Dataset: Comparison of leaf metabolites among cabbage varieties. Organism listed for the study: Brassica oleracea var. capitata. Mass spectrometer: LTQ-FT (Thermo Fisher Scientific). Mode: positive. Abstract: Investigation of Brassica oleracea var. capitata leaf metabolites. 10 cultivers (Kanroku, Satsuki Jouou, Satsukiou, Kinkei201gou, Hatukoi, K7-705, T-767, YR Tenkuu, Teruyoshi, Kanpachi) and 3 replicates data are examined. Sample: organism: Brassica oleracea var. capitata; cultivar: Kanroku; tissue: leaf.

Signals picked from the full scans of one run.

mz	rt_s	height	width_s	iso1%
381.035	2585	3.5e4	13	-
345.282	2585	1.4e4	218	-
1219.782	2585	1.1e4	19	-
710.472	2587	1.5e4	19	-
540.622	2587	8.5e3	45	-
707.481	2588	6.5e3	21	-
850.524	2588	4.8e3	13	-
308.000	2590	2.8e4	19	-
249.206	2590	1.5e4	103	-
708.438	2590	5.7e3	19	-
915.604	2592	2.2e4	81	-
810.454	2592	9.8e3	112	-
932.575	2592	9.1e3	94	-
266.232	2594	3.0e4	21	-
574.492	2594	8.6e3	23	-
611.262	2594	6.9e3	30	-
381.035	2596	4.1e4	41	-
818.413	2596	1.8e4	45	-
835.520	2596	1.6e4	40	-
810.939	2596	1.2e4	60	-
834.475	2596	9.2e3	28	-
933.579	2596	9.0e3	11	-
610.306	2598	1.1e4	64	-
237.187	2598	9.1e3	27	-
327.271	2600	1.8e4	53	-
621.271	2600	1.7e4	68	-
694.452	2600	1.5e4	51	-
541.281	2602	4.4e4	26	-
495.114	2602	1.9e4	71	-
745.502	2602	1.3e4	62	-
834.407	2602	7.1e3	11	-
591.498	2604	4.2e4	110	-
308.000	2604	2.7e4	28	-
380.037	2604	2.0e4	8	-
779.526	2606	1.1e4	32	-
857.517	2606	1.1e4	11	-
640.286	2606	1.0e4	26	-
723.460	2606	7.4e3	17	-
726.389	2606	6.4e3	19	-
712.491	2608	1.2e4	82	-
469.339	2608	8.2e3	15	-
934.638	2608	7.8e3	7	-
338.342	2610	1.7e4	21	-
539.624	2610	1.5e4	40	-
609.379	2610	1.2e4	13	-
727.510	2610	9.9e3	64	-
556.173	2610	9.5e3	13	-
376.022	2611	1.7e4	41	-
916.608	2611	1.4e4	62	-
378.018	2611	1.2e4	11	-
811.903	2611	9.2e3	15	-
1123.716	2613	2.3e4	87	-
726.345	2613	1.3e4	15	-
376.012	2613	8.1e3	28	-
224.185	2613	7.9e3	24	-
1118.792	2615	7.4e3	37	-
327.271	2617	1.5e4	17	-
683.465	2617	1.4e4	13	-
1124.755	2617	1.0e4	68	-
579.366	2619	3.5e4	92	-
463.130	2619	3.0e4	181	-
592.502	2619	2.3e4	60	-
379.044	2619	1.6e4	57	-
932.660	2619	6.3e3	11	-
810.956	2621	7.7e3	15	-
611.263	2621	6.2e3	15	-
235.174	2622	1.2e4	133	-
1219.778	2622	1.2e4	11	-
1123.534	2622	8.3e3	30	-
1124.722	2624	1.8e4	70	-
587.366	2624	1.5e4	9	86
782.533	2624	9.0e3	17	-
378.049	2624	7.8e3	28	-
596.392	2626	1.6e4	53	-
540.604	2626	1.4e4	18	-
382.029	2628	2.6e4	11	-
469.353	2630	4.1e4	104	-
753.552	2630	2.5e4	72	-
580.369	2630	1.5e4	53	-
359.742	2630	1.4e4	28	-
253.086	2630	1.4e4	74	-
1120.656	2630	8.6e3	32	-
709.463	2630	7.0e3	21	-
380.038	2632	2.4e4	13	-
565.354	2632	1.7e4	9	-
932.608	2632	1.1e4	21	-
612.208	2632	1.1e4	41	-
309.997	2634	2.0e4	15	-
1112.673	2634	1.5e4	9	-
818.914	2634	1.4e4	28	-
709.446	2634	5.2e3	13	-
835.535	2636	3.1e4	186	-
266.232	2636	2.9e4	34	-
308.000	2636	2.4e4	19	-
327.271	2636	1.8e4	28	-
671.465	2636	1.7e4	51	-
359.751	2636	1.5e4	36	-
811.439	2636	6.7e3	13	-
382.029	2641	2.5e4	8	-
1118.764	2641	1.5e4	88	-
836.538	2643	1.7e4	87	-
1068.647	2643	1.6e4	11	-
631.395	2643	7.9e3	9	-
745.465	2643	7.1e3	19	-
835.519	2645	1.6e4	17	-
934.637	2645	1.2e4	26	-
699.460	2645	1.1e4	21	-
1102.620	2645	9.9e3	96	-
224.186	2645	7.8e3	7	-
732.510	2647	1.9e4	21	-
1119.652	2647	1.5e4	140	-
657.413	2647	1.2e4	9	-
235.165	2647	8.5e3	81	-
1125.607	2647	8.4e3	98	-
480.157	2649	2.3e4	25	-
644.458	2649	1.6e4	46	-
712.491	2649	1.3e4	15	-
1104.706	2649	1.3e4	51	-
1119.795	2649	7.2e3	19	-
381.035	2651	4.3e4	44	-
1124.722	2651	2.0e4	44	-
696.468	2651	1.6e4	42	-
1121.732	2652	1.5e4	52	-
759.481	2652	1.3e4	46	-
612.289	2652	9.7e3	50	-
382.029	2654	3.2e4	71	-
383.367	2654	2.3e4	27	-
389.112	2654	1.1e4	41	-
937.567	2654	1.0e4	21	-
1118.795	2654	1.0e4	56	-
782.570	2656	3.3e4	122	-
308.000	2656	3.1e4	54	-
1024.621	2656	2.5e4	17	55
376.021	2656	1.7e4	41	-
235.185	2656	1.2e4	27	-
728.366	2656	1.2e4	60	-
697.480	2656	1.0e4	23	-
468.441	2658	3.4e4	8	-
539.623	2658	1.5e4	14	-
688.484	2658	1.2e4	29	-
834.480	2658	7.4e3	34	-
811.878	2658	6.9e3	33	-
811.902	2658	6.0e3	8	-
605.381	2660	1.0e4	21	-
223.498	2662	1.2e4	41	-
980.594	2664	2.9e4	15	73
377.046	2664	1.3e4	32	-
541.615	2664	1.2e4	40	-
702.214	2664	1.0e4	25	-
834.411	2664	7.6e3	17	-
309.997	2666	2.3e4	38	-
556.173	2666	1.3e4	36	-
383.367	2666	1.3e4	37	-
767.485	2666	1.0e4	21	-
1120.657	2666	7.9e3	15	-
266.232	2670	2.5e4	11	-
783.573	2670	1.4e4	27	-
573.487	2670	1.3e4	125	45
694.453	2670	1.2e4	35	-
1134.747	2670	1.1e4	74	-
955.650	2670	9.7e3	54	-
833.540	2670	7.3e3	14	-
327.271	2672	1.9e4	27	-
1125.612	2672	1.2e4	23	-
959.571	2674	2.4e4	41	-
654.509	2674	1.6e4	63	-
718.546	2674	1.6e4	21	-
613.472	2674	1.3e4	21	-
699.460	2674	1.3e4	65	-
378.049	2674	9.4e3	25	-
936.570	2675	3.7e4	12	-
954.558	2675	3.5e4	52	49
727.509	2675	1.1e4	10	-
235.165	2675	8.5e3	27	-
954.668	2675	7.7e3	29	-
776.540	2677	3.9e4	69	29
775.497	2677	1.7e4	44	-
975.544	2677	1.3e4	21	-
709.446	2677	6.9e3	16	-
540.630	2677	5.3e3	23	-
957.625	2679	9.4e3	21	-
954.645	2681	1.9e4	50	-
595.472	2681	1.3e4	127	-
1102.636	2681	8.6e3	27	-
1125.729	2681	7.7e3	31	-
610.210	2685	8.2e3	12	-
1102.774	2685	7.5e3	18	-
938.593	2687	3.0e4	56	42
613.459	2687	2.1e4	58	-
658.416	2687	1.3e4	23	-
757.525	2687	5.6e3	19	-
775.521	2689	1.4e4	14	-
1119.800	2689	7.2e3	12	-
631.397	2691	1.1e4	31	-
1104.709	2691	8.8e3	21	-
672.468	2691	8.3e3	14	-
726.390	2691	7.7e3	12	-
700.491	2691	7.3e3	23	-
610.306	2691	6.8e3	8	-
381.035	2693	4.2e4	14	-
